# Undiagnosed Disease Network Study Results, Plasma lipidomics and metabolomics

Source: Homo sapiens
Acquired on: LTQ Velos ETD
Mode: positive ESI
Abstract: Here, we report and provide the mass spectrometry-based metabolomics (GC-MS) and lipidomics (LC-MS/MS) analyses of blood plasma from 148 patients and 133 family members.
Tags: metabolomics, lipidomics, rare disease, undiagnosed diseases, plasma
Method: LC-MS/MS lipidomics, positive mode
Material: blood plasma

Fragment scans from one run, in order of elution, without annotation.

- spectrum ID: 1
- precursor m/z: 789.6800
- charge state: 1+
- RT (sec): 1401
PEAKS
771.7862 [0.108]; 770.7430 [0.154]; 186.1312 [0.039]; 185.0386 [0.185]; 184.0862 [1.000]

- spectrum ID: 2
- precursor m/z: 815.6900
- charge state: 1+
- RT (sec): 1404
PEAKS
797.8038 [0.292]; 186.1194 [0.085]; 185.0735 [0.294]; 184.0821 [1.000]

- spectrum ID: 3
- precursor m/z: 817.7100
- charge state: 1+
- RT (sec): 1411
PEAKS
799.7930 [0.122]; 186.0424 [0.095]; 185.0282 [0.284]; 184.0578 [1.000]

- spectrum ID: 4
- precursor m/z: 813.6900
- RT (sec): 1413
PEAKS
795.8102 [0.232]; 754.6892 [0.176]; 753.7141 [0.564]; 752.7776 [0.045]; 184.0789 [1.000]

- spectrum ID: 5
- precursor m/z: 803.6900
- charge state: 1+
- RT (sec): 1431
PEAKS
803.6813 [0.070]; 785.7019 [0.098]; 784.6743 [0.153]; 186.0179 [0.031]; 185.0145 [0.172]; 184.0337 [1.000]

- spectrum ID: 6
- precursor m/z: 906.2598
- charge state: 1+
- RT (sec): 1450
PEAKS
429.0904 [0.072]; 415.0384 [0.047]; 400.9865 [0.041]; 359.0298 [0.146]; 355.0714 [0.231]; 341.0191 [0.164]; 299.0627 [0.080]; 285.0106 [0.064]
281.0521 [0.102]; 239.0958 [0.052]; 225.0437 [0.081]; 221.0853 [0.158]; 185.0776 [0.104]; 184.0740 [1.000]; 149.0455 [0.099]; 125.0003 [0.039]

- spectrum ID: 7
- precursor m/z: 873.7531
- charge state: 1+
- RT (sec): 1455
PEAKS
865.5480 [0.154]; 864.6831 [0.209]; 856.6547 [0.779]; 855.5781 [1.000]; 844.7272 [0.130]; 843.6749 [0.074]; 838.8992 [0.339]; 837.8756 [0.416]
831.9161 [0.078]; 828.8902 [0.152]; 828.0158 [0.136]; 815.9163 [0.249]; 814.8030 [0.255]; 813.9196 [0.118]; 785.7414 [0.132]; 778.8056 [0.077]
774.0372 [0.108]; 761.6976 [0.083]; 750.9465 [0.102]; 749.6866 [0.091]; 743.8715 [0.163]; 705.8625 [0.069]; 690.3665 [0.386]; 645.4658 [0.070]
635.6367 [0.382]; 634.7807 [0.139]; 600.6313 [0.086]; 599.6008 [0.091]; 595.3904 [0.090]; 590.4850 [0.166]; 575.7151 [0.109]; 556.9127 [0.078]
526.3640 [0.104]; 519.0822 [0.074]; 513.1608 [0.093]; 483.3784 [0.078]

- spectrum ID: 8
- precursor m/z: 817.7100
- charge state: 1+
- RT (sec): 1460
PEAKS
799.7900 [0.318]; 186.0546 [0.107]; 185.0715 [0.290]; 184.1029 [1.000]

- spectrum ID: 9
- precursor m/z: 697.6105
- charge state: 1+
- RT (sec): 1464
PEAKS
680.5788 [0.194]; 679.7976 [0.390]; 678.9235 [0.091]; 667.5281 [0.041]; 661.7480 [0.049]; 653.6191 [0.034]; 651.5844 [0.041]; 639.4887 [0.053]
637.4595 [0.126]; 623.4971 [0.043]; 609.5221 [0.058]; 567.3959 [0.079]; 559.4913 [0.074]; 525.5444 [0.036]; 509.2705 [0.042]; 481.4750 [0.031]
467.3725 [0.032]; 465.3109 [0.030]; 459.4074 [0.032]; 451.3406 [0.033]; 439.1168 [0.033]; 413.4269 [0.032]; 409.3174 [0.043]; 395.2356 [0.037]
387.4228 [0.034]; 381.3018 [0.034]; 339.2856 [0.032]; 312.3255 [0.310]; 311.3241 [1.000]; 309.2732 [0.040]; 297.2387 [0.035]

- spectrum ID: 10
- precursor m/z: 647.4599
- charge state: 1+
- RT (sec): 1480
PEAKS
647.4614 [1.000]; 592.4020 [0.008]; 591.3989 [0.031]; 442.2969 [0.020]; 441.2936 [0.122]; 403.2417 [0.013]; 385.2310 [0.014]; 348.1815 [0.005]
347.1785 [0.043]; 291.1156 [0.006]; 189.1646 [0.007]; 147.1175 [0.009]

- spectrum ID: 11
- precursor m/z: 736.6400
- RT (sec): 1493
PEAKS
719.6400 [1.000]; 718.8939 [0.274]; 717.9397 [0.036]; 701.6349 [0.402]; 700.7275 [0.071]; 519.4413 [0.730]; 518.4841 [0.632]; 517.5181 [0.182]
491.4810 [0.044]; 490.5178 [0.034]; 441.3922 [0.389]; 440.4177 [0.531]; 439.4308 [0.225]; 262.2654 [0.045]; 261.1689 [0.046]

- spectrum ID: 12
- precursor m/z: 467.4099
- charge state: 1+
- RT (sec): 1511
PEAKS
449.3374 [0.075]; 407.1123 [0.044]; 211.2203 [1.000]; 193.2162 [0.085]; 183.2018 [0.921]; 137.1395 [0.107]; 123.1533 [0.209]; 111.1135 [0.095]
109.1370 [0.384]; 97.1351 [0.040]; 95.1140 [0.036]

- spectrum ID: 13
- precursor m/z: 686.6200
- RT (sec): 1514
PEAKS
669.5172 [0.087]; 668.6331 [0.063]; 497.4313 [0.106]; 496.4558 [0.056]; 469.3996 [1.000]; 468.4480 [0.851]; 467.4403 [0.266]; 441.3793 [0.610]
440.4108 [0.604]; 439.4180 [0.212]; 413.3596 [0.076]; 412.3523 [0.097]; 411.3636 [0.037]

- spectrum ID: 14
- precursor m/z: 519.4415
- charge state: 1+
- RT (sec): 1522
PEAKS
501.4785 [0.039]; 463.4300 [0.042]; 445.4996 [0.131]; 427.4146 [0.037]; 335.2908 [0.053]; 319.2774 [1.000]; 301.2466 [0.084]; 263.2294 [0.548]
257.1949 [0.321]; 249.1647 [0.031]; 245.2494 [0.249]; 235.1516 [0.042]; 203.1551 [0.034]; 191.2142 [0.031]; 189.1121 [0.049]; 183.1731 [0.285]
177.2043 [0.054]; 175.1112 [0.078]; 165.1810 [0.040]; 163.1265 [0.097]; 161.1949 [0.065]; 149.1195 [0.090]; 147.0803 [0.069]; 145.1551 [0.030]
135.0889 [0.076]; 133.1539 [0.054]; 123.0640 [0.062]; 121.0641 [0.085]; 119.0939 [0.030]; 109.0806 [0.084]

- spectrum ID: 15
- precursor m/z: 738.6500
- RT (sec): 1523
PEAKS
721.7469 [0.102]; 721.1343 [0.039]; 703.7894 [0.042]; 521.5101 [1.000]; 520.5152 [0.740]; 519.5578 [0.216]; 441.4290 [0.634]; 440.4601 [0.786]
439.4472 [0.341]

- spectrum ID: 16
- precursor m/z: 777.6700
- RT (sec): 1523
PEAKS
760.7656 [0.384]; 759.7359 [1.000]; 758.7447 [0.497]; 750.8514 [0.045]; 742.6918 [0.042]; 741.5135 [0.111]; 740.7114 [0.059]; 734.6863 [0.047]
720.5109 [0.042]; 719.3052 [0.179]; 717.6708 [0.211]; 716.7198 [0.200]; 703.4400 [0.052]; 693.2935 [0.068]; 692.3634 [0.103]; 689.6004 [0.058]
687.7549 [0.049]; 669.5903 [0.064]; 668.5132 [0.072]; 663.5198 [0.066]; 653.7114 [0.119]; 652.7940 [0.139]; 647.5330 [0.113]; 636.6246 [0.045]
633.6121 [0.085]; 632.8318 [0.060]; 631.5348 [0.060]; 605.6340 [0.071]; 591.4705 [0.050]; 590.6215 [0.041]; 549.5322 [0.054]; 545.2969 [0.047]
533.4507 [0.052]; 521.5182 [0.079]; 495.6957 [0.043]; 489.4276 [0.043]

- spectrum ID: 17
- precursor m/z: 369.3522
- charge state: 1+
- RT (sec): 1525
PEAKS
351.2531 [0.105]; 327.3087 [0.111]; 313.2928 [0.180]; 299.2534 [0.131]; 287.2477 [0.639]; 285.2484 [0.189]; 273.2657 [0.437]; 271.2219 [0.126]
261.2216 [0.099]; 259.2602 [0.542]; 257.2229 [0.613]; 247.2386 [0.233]; 245.2249 [0.160]; 243.2413 [1.000]; 233.2286 [0.659]; 229.2195 [0.327]
219.2360 [0.314]; 217.2507 [0.206]; 215.1638 [0.398]; 203.1891 [0.519]; 201.1698 [0.157]; 193.2422 [0.102]; 191.1546 [0.098]; 189.1693 [0.502]
179.1907 [0.177]; 175.1624 [0.421]; 165.1278 [0.116]; 163.1815 [0.186]; 161.1723 [0.683]; 149.1379 [0.370]; 147.1569 [0.507]; 135.1406 [0.543]
123.1418 [0.121]; 121.1208 [0.109]; 109.1307 [0.141]; 95.1109 [0.136]

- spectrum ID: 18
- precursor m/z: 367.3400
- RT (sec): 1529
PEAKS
367.3362 [1.000]; 349.2502 [0.185]; 311.3679 [0.092]; 307.1554 [0.087]; 301.2882 [0.058]; 297.2442 [0.063]; 285.2408 [0.053]; 283.2750 [0.070]
273.2810 [0.078]; 271.3186 [0.081]; 259.2647 [0.065]; 257.2256 [0.071]; 255.2541 [0.225]; 247.2502 [0.097]; 241.1936 [0.250]; 233.2141 [0.091]
227.1809 [0.117]; 219.2143 [0.220]; 213.1657 [0.099]; 205.2154 [0.059]; 201.1797 [0.078]; 199.1493 [0.085]; 193.1677 [0.059]; 187.1814 [0.102]
185.1018 [0.056]; 175.1192 [0.072]; 173.1162 [0.139]; 161.1200 [0.095]; 159.1170 [0.327]; 149.1355 [0.061]; 147.1190 [0.237]; 145.0926 [0.337]
133.0999 [0.211]; 131.0589 [0.075]; 105.0569 [0.056]; 95.1111 [0.057]

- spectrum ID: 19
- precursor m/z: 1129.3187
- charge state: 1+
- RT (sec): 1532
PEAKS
429.0869 [0.102]; 417.0363 [0.084]; 416.0367 [0.093]; 415.0389 [0.211]; 402.9880 [0.081]; 400.9864 [0.183]; 361.0279 [0.155]; 360.0308 [0.166]
359.0296 [0.606]; 357.0696 [0.239]; 356.0721 [0.327]; 355.0714 [0.796]; 344.9762 [0.135]; 343.0184 [0.173]; 342.0188 [0.293]; 341.0191 [0.627]
301.0596 [0.130]; 300.0633 [0.230]; 299.0627 [0.589]; 287.0081 [0.091]; 286.0114 [0.106]; 285.0104 [0.434]; 283.0496 [0.093]; 282.0519 [0.217]
281.0520 [0.711]; 267.0002 [0.150]; 239.0960 [0.400]; 226.0434 [0.103]; 225.0435 [0.677]; 223.0817 [0.145]; 222.0851 [0.214]; 221.0850 [1.000]
207.0333 [0.136]; 167.0564 [0.107]; 149.0454 [0.776]; 147.0667 [0.128]

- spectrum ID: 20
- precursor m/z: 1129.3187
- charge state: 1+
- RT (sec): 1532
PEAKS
430.0904 [0.071]; 429.0878 [0.138]; 418.9967 [0.068]; 416.0367 [0.107]; 415.0382 [0.237]; 401.9868 [0.112]; 400.9868 [0.245]; 360.0302 [0.259]
359.0295 [0.654]; 356.0716 [0.417]; 355.0710 [0.941]; 345.9763 [0.088]; 344.9775 [0.165]; 342.0190 [0.288]; 341.0191 [0.657]; 326.9661 [0.090]
324.9853 [0.072]; 300.0638 [0.178]; 299.0626 [0.632]; 286.0103 [0.086]; 285.0104 [0.394]; 282.0512 [0.184]; 281.0519 [0.750]; 268.0012 [0.057]
267.0005 [0.204]; 239.0956 [0.395]; 226.0439 [0.168]; 225.0437 [0.685]; 222.0852 [0.194]; 221.0851 [1.000]; 209.0128 [0.063]; 207.0329 [0.195]
167.0558 [0.093]; 150.0438 [0.055]; 149.0453 [0.801]; 147.0665 [0.155]

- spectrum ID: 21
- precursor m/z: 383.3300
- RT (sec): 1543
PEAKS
366.2448 [0.076]; 365.2989 [1.000]; 355.4355 [0.053]; 339.2485 [0.062]; 337.3440 [0.050]; 327.1200 [0.269]; 325.1588 [0.060]; 323.1816 [0.188]
311.3048 [0.057]; 309.1856 [0.074]; 303.3468 [0.044]; 295.1049 [0.133]; 285.3123 [0.071]; 281.1792 [0.066]; 271.1168 [0.059]; 267.2096 [0.054]
257.2260 [0.054]; 253.1516 [0.139]; 251.0430 [0.054]; 247.2455 [0.105]; 243.2589 [0.055]; 239.2748 [0.114]; 237.1425 [0.046]; 225.2231 [0.054]
223.1998 [0.056]; 197.0599 [0.058]; 183.1934 [0.068]; 179.1631 [0.049]; 163.1281 [0.075]; 157.0973 [0.095]; 149.1867 [0.049]; 137.1364 [0.060]
135.1277 [0.042]; 123.0654 [0.089]; 95.1141 [0.043]; 81.0662 [0.049]

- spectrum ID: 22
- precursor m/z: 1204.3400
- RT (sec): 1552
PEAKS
1187.3191 [0.333]; 1186.6111 [0.175]; 1185.4310 [0.090]; 1171.1002 [0.035]; 1169.9906 [0.045]; 1144.5780 [0.037]; 579.1415 [0.036]; 505.0779 [0.387]
504.1059 [0.383]; 503.1414 [0.494]; 431.1105 [0.462]; 430.0934 [0.592]; 429.0890 [1.000]; 416.0669 [0.039]; 415.0966 [0.037]; 360.9666 [0.033]
359.0267 [0.058]; 357.0721 [0.258]; 356.0844 [0.317]; 355.0688 [0.767]; 343.1075 [0.112]; 342.0947 [0.138]; 341.0573 [0.326]; 327.0223 [0.084]
325.0406 [0.094]; 299.9133 [0.058]; 298.9548 [0.065]; 295.1672 [0.042]; 285.0741 [0.043]; 283.0699 [0.104]; 282.0511 [0.182]; 281.0694 [0.483]
269.0319 [0.033]; 268.0057 [0.031]; 266.9347 [0.115]; 265.0915 [0.043]

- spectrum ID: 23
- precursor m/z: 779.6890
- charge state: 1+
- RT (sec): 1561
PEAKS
765.0273 [0.045]; 764.0394 [0.064]; 762.6984 [0.475]; 761.7856 [0.346]; 760.9144 [0.134]; 744.6629 [1.000]; 743.6169 [0.145]; 732.4228 [0.083]
721.6838 [0.068]; 720.5385 [0.041]; 719.6473 [0.131]; 718.9686 [0.055]; 655.8893 [0.037]; 654.7412 [0.041]; 649.3896 [0.033]; 647.6071 [0.034]
589.4157 [0.031]; 579.5005 [0.031]; 522.6297 [0.040]; 521.5536 [0.070]

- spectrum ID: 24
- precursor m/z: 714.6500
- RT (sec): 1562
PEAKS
696.7637 [0.083]; 695.8419 [0.101]; 525.5865 [0.052]; 524.5743 [0.034]; 497.5131 [0.979]; 496.5356 [1.000]; 495.5187 [0.291]; 469.4837 [0.432]
468.4980 [0.468]; 467.4942 [0.171]; 441.4539 [0.548]; 440.4406 [0.658]; 439.4552 [0.299]

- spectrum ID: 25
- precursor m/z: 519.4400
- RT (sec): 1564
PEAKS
519.4340 [1.000]; 501.4248 [0.024]; 463.5007 [0.017]; 445.3935 [0.035]; 427.3498 [0.014]; 335.2385 [0.016]; 319.2533 [0.302]; 301.2482 [0.026]
263.2308 [0.173]; 257.2127 [0.108]; 249.1707 [0.014]; 245.2227 [0.077]; 241.2218 [0.010]; 235.1789 [0.012]; 201.1927 [0.009]; 189.1346 [0.017]
183.1853 [0.084]; 177.1709 [0.022]; 175.1525 [0.027]; 165.1969 [0.016]; 161.1351 [0.024]; 151.1574 [0.009]; 149.1295 [0.028]; 147.0860 [0.019]
145.1721 [0.009]; 137.1172 [0.012]; 135.0994 [0.026]; 133.0549 [0.014]; 123.1556 [0.023]; 121.0851 [0.029]; 119.1622 [0.011]; 109.0965 [0.029]

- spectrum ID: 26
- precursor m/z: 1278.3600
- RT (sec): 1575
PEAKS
1261.2573 [0.300]; 1260.0403 [0.224]; 1243.0969 [0.058]; 1226.1189 [0.037]; 1225.0436 [0.035]; 1218.7516 [0.038]; 1218.1078 [0.051]; 1077.7026 [0.037]
1021.8021 [0.040]; 579.2843 [0.041]; 578.4877 [0.073]; 577.1302 [0.056]; 505.1572 [0.297]; 504.0934 [0.249]; 503.0667 [0.541]; 431.1403 [0.259]
430.1878 [0.457]; 429.0844 [0.870]; 416.1152 [0.047]; 415.0685 [0.049]; 369.2438 [0.077]; 359.0817 [0.052]; 357.1348 [0.241]; 356.0910 [0.256]
355.0537 [1.000]; 343.0476 [0.050]; 342.1541 [0.114]; 341.0673 [0.274]; 326.9003 [0.110]; 325.0764 [0.103]; 300.0874 [0.034]; 299.0901 [0.114]
295.1444 [0.082]; 283.0432 [0.094]; 282.0749 [0.074]; 281.0545 [0.477]

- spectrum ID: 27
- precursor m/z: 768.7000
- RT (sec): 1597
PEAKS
751.6976 [0.281]; 750.7543 [0.474]; 732.7469 [0.042]; 579.5447 [0.046]; 578.6011 [0.040]; 551.4865 [0.570]; 550.4995 [0.468]; 549.5446 [0.131]
523.4897 [0.700]; 522.4903 [0.697]; 521.4783 [0.218]; 496.4752 [0.032]; 495.4348 [0.077]; 494.4044 [0.073]; 469.3917 [0.754]; 468.4160 [1.000]
467.4214 [0.404]

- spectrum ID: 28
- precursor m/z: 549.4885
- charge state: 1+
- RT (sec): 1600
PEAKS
549.4852 [1.000]; 540.7298 [0.011]; 532.2948 [0.006]; 531.4728 [0.026]; 530.7075 [0.014]; 491.1615 [0.005]; 489.4199 [0.007]; 475.5722 [0.018]
339.3739 [0.005]; 321.2895 [0.026]; 320.2842 [0.022]; 319.2524 [0.016]; 313.2636 [0.005]; 285.2375 [0.034]; 269.2523 [0.006]; 265.2512 [0.131]
264.2386 [0.019]; 263.2545 [0.009]; 247.2107 [0.033]; 246.2083 [0.005]; 237.2639 [0.007]; 219.2712 [0.006]; 212.1985 [0.006]; 211.1589 [0.075]
163.1817 [0.011]; 151.1795 [0.012]; 149.1053 [0.014]; 137.1237 [0.011]; 135.0559 [0.019]; 123.1095 [0.015]; 121.0675 [0.017]

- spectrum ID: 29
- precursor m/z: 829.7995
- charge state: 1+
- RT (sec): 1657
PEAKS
680.6332 [0.046]; 580.4807 [0.035]; 573.7730 [0.036]; 570.5492 [1.000]; 523.4746 [0.353]; 410.4095 [0.038]; 380.3098 [0.036]; 376.8353 [0.033]
337.3684 [0.034]; 335.7786 [0.035]; 309.8424 [0.032]; 272.2968 [0.093]; 246.8985 [0.040]; 225.2222 [0.104]; 216.2289 [0.031]; 168.0111 [0.037]
155.8002 [0.035]; 96.0632 [0.035]; 95.0858 [0.074]

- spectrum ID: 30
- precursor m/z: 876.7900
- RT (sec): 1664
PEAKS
859.8292 [0.768]; 858.8729 [0.442]; 841.8439 [0.102]; 840.8403 [0.057]; 605.5662 [0.057]; 604.5628 [0.071]; 603.5648 [0.688]; 602.6060 [1.000]
601.6357 [0.322]; 579.5358 [0.442]; 578.5672 [0.682]; 577.5785 [0.722]; 576.5914 [0.716]; 575.6321 [0.285]
